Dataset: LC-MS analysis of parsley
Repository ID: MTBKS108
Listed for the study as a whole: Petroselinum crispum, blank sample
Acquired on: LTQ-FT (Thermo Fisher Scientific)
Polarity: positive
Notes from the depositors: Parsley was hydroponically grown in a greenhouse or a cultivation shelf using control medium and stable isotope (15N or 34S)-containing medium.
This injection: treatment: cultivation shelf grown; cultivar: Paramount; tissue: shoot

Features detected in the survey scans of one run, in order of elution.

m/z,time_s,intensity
542.1784,2220,3.8e4
430.2276,2220,3.5e4
757.1980,2224,7.4e4
343.1747,2224,6.5e4
568.2401,2224,4.3e4
508.2741,2224,2.9e4
942.4571,2224,2.2e4
452.1895,2227,7.8e4
509.1774,2227,4.6e4
501.1660,2227,4.3e4
882.3983,2232,1.0e5
445.2079,2232,5.2e4
497.2243,2232,3.4e4
486.2291,2232,2.6e4
847.0663,2232,2.2e4
389.2167,2236,2.2e5
659.8193,2236,1.3e5
437.2020,2236,4.8e4
404.1012,2236,4.5e4
422.1321,2236,3.8e4
403.1970,2236,3.1e4
441.1153,2238,1.9e5
295.1022,2238,1.6e5
403.1592,2238,1.4e5
937.3552,2238,1.2e5
858.2245,2238,1.1e5
265.0914,2238,1.1e5
829.2717,2238,1.1e5
631.1944,2238,1.1e5
427.1421,2238,7.8e4
799.2838,2238,7.4e4
565.2129,2238,5.6e4
259.0810,2238,4.2e4
561.1967,2238,3.9e4
833.2734,2238,3.6e4
448.2174,2240,2.2e5
843.2678,2240,1.5e5
827.2932,2240,9.6e4
538.2851,2240,7.0e4
425.1421,2240,6.3e4
